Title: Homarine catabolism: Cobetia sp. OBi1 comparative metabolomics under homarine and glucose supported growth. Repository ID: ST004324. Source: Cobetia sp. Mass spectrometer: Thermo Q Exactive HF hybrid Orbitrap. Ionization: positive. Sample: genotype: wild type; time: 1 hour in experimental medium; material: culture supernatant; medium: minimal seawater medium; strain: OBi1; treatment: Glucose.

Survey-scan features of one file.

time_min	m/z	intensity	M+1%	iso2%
20.64	168.946	8.1e4	-	-
20.70	136.950	8.2e4	-	-
20.71	492.324	2.1e4	-	-
20.71	273.127	1.9e4	-	-
20.73	196.108	2.2e4	-	-
20.73	227.389	1.8e4	-	-
20.75	60.067	3.9e4	-	-
20.75	411.990	2.0e4	-	-
20.76	422.867	2.3e4	-	-
20.79	102.092	1.1e5	-	-
20.81	335.908	2.5e4	-	-
20.81	353.936	1.9e4	-	-
20.81	343.896	1.8e4	-	-
20.81	389.035	1.7e4	-	-
20.84	90.056	1.9e4	-	-
20.84	115.051	1.9e4	-	-
20.85	136.950	8.4e4	-	-
20.93	88.051	4.2e4	-	-
20.95	178.123	2.1e4	-	-
20.96	224.100	2.8e4	-	-
20.96	165.071	1.9e4	-	-
20.98	275.941	1.9e4	-	-
20.98	61.042	1.8e4	-	-
20.98	141.091	1.8e4	-	-
20.99	359.922	2.3e4	-	-
20.99	122.970	2.0e4	-	-
21.01	101.985	2.2e4	-	-
21.01	142.052	1.9e4	-	-
21.04	114.055	1.8e4	-	-
21.06	120.056	6.7e4	-	-
21.06	159.023	4.0e4	-	-
21.06	107.061	3.6e4	-	-
21.06	334.090	3.4e4	-	-
21.06	324.077	3.1e4	-	-
21.06	148.112	2.4e4	-	-
21.06	399.028	2.0e4	-	-
21.06	140.071	1.7e4	-	-
21.07	272.143	1.2e5	-	-
21.07	96.056	8.4e4	-	-
21.07	220.920	4.5e4	-	-
21.07	85.052	3.9e4	-	-
21.07	233.968	3.5e4	-	-
21.07	144.081	2.3e4	-	-
21.07	106.066	2.3e4	-	-
21.07	183.940	2.2e4	-	-
21.07	311.945	2.1e4	-	-
21.07	213.078	2.1e4	-	-
21.07	120.081	2.0e4	-	-
21.07	126.078	1.9e4	-	-
21.09	136.950	9.0e4	-	-
21.09	77.039	4.8e4	-	-
21.09	252.046	3.9e4	-	-
21.09	105.045	3.5e4	-	-
21.09	98.061	3.1e4	-	-
21.09	111.040	3.1e4	-	-
21.09	199.054	2.5e4	-	-
21.09	86.097	2.3e4	-	-
21.09	211.062	1.9e4	-	-
21.09	108.081	1.8e4	-	-
21.09	135.067	1.8e4	-	-
21.10	318.113	2.1e4	-	-
21.10	136.076	1.9e4	-	-
21.10	211.170	1.9e4	-	-
21.10	170.118	1.9e4	-	-
21.10	137.071	1.8e4	-	-
21.12	60.067	4.4e4	-	-
21.12	97.051	2.7e4	-	-
21.12	187.127	2.1e4	-	-
21.12	98.995	1.9e4	-	-
21.13	181.939	5.8e4	-	-
21.13	107.071	3.6e4	-	-
21.13	175.054	3.4e4	-	-
21.13	115.965	2.4e4	-	-
21.13	108.045	2.4e4	-	-
21.13	117.103	2.1e4	-	-
21.13	259.916	1.8e4	-	-
21.13	209.154	1.7e4	-	-
21.15	87.056	1.2e5	-	-
21.15	118.123	3.6e4	-	-
21.15	378.875	2.1e4	-	-
21.15	158.986	1.7e4	-	-
21.16	96.045	1.3e5	-	-
21.16	128.107	2.0e4	-	-
21.16	202.964	1.9e4	-	-
21.16	134.072	1.8e4	-	-
21.16	185.941	1.8e4	-	-
21.18	105.045	2.8e4	-	-
21.18	179.064	2.3e4	-	-
21.18	294.124	2.0e4	-	-
21.18	312.041	1.9e4	-	-
21.18	375.117	1.8e4	-	-
21.20	102.034	3.7e4	-	-
21.21	123.117	1.9e4	-	-
21.21	121.029	1.8e4	-	-
21.23	375.902	1.8e4	-	-
21.24	102.014	4.2e4	-	-
21.26	113.046	1.8e4	-	-
21.26	156.139	1.7e4	-	-
21.27	145.097	2.2e4	-	-
21.27	127.062	1.8e4	-	-
21.27	251.978	1.7e4	-	-
21.29	136.950	8.7e4	-	-
21.29	124.042	6.9e4	-	-
21.29	155.107	2.4e4	-	-
21.29	234.186	2.2e4	-	-
21.29	227.212	2.1e4	-	-
21.29	124.004	1.9e4	-	-
21.29	156.102	1.8e4	-	-
21.29	153.077	1.8e4	-	-
21.29	241.155	1.8e4	-	-
21.30	227.384	2.2e4	-	-
21.30	105.075	1.9e4	-	-
21.30	113.060	1.9e4	-	-
21.30	273.127	1.9e4	-	-
21.30	359.922	1.9e4	-	-
21.30	122.060	1.8e4	-	-
21.32	273.961	4.3e4	-	-
21.32	156.077	1.8e4	-	-
21.33	84.081	2.3e4	-	-
21.35	144.043	2.4e4	-	-
21.35	129.957	2.0e4	-	-
21.35	415.212	1.8e4	-	-
21.37	122.970	2.1e4	-	-
21.37	298.163	1.9e4	-	-
21.38	163.033	2.4e4	-	-
21.38	140.144	2.2e4	-	-
21.38	127.051	2.0e4	-	-
21.38	135.077	1.9e4	-	-
21.40	303.903	2.1e4	-	-
21.41	96.958	1.3e5	-	-
21.41	226.937	5.1e4	-	-
21.41	195.975	4.5e4	-	-
21.41	211.952	2.4e4	-	-
21.41	413.885	2.0e4	-	-
21.43	374.904	7.0e4	-	-
21.44	313.997	1.9e4	-	-
21.44	119.082	1.9e4	-	-
21.44	101.035	1.7e4	-	-
21.49	257.968	3.3e4	-	-
21.51	378.901	3.9e4	-	-
21.51	217.108	3.4e4	-	-
21.51	165.071	2.5e4	-	-
21.51	216.980	2.1e4	-	-
21.52	91.051	6.3e4	-	-
21.52	164.930	1.9e4	-	-
21.54	187.945	1.9e4	-	-
21.55	141.051	1.4e5	-	-
21.55	131.118	8.5e4	-	-
21.55	150.027	6.0e4	-	-
21.55	317.046	4.1e4	-	-
21.57	274.944	4.2e4	-	-
21.57	336.326	1.9e4	-	-
21.57	199.170	1.7e4	-	-
21.58	141.066	2.0e4	-	-
21.60	260.913	4.4e4	-	-
21.60	180.964	2.3e4	-	-
21.60	188.948	1.8e4	-	-
21.60	146.926	1.7e4	-	-
21.61	378.875	2.3e4	-	-
21.61	335.907	2.2e4	-	-
21.61	277.924	2.0e4	-	-
21.63	161.050	5.3e4	-	-
21.63	154.948	2.2e4	-	-
21.63	239.923	2.0e4	-	-
21.63	370.982	1.9e4	-	-
21.66	120.973	9.4e4	-	-
21.66	196.967	2.1e4	-	-
21.66	250.051	2.0e4	-	-
21.66	101.985	2.0e4	-	-
21.66	140.144	1.7e4	-	-
21.68	93.022	1.1e5	-	-
21.68	155.982	3.6e4	-	-
21.68	124.044	3.2e4	-	-
21.68	178.903	2.8e4	-	-
21.68	143.049	2.6e4	-	-
21.68	101.035	1.8e4	-	-
21.69	125.038	9.0e4	-	-
21.69	292.909	2.7e4	-	-
21.69	302.869	2.6e4	-	-
21.69	119.082	2.3e4	-	-
21.69	115.095	2.3e4	-	-
21.69	244.934	1.8e4	-	-
21.69	198.962	1.7e4	-	-
21.71	122.007	1.1e5	-	-
21.71	130.933	3.5e4	-	-
21.71	179.990	2.5e4	-	-
21.71	246.099	1.8e4	-	-
21.72	186.944	1.4e5	-	-
21.72	236.898	5.6e4	-	-
21.72	82.014	4.4e4	-	-
21.72	308.886	3.1e4	-	-
21.72	142.052	1.9e4	-	-
21.74	109.102	2.7e4	-	-
21.74	61.042	2.1e4	-	-
21.75	102.092	1.3e5	-	-
21.75	375.902	1.8e4	-	-
21.77	119.040	1.2e5	-	-
21.77	268.894	9.2e4	-	-
21.77	171.960	4.4e4	-	-
21.77	179.011	2.2e4	-	-
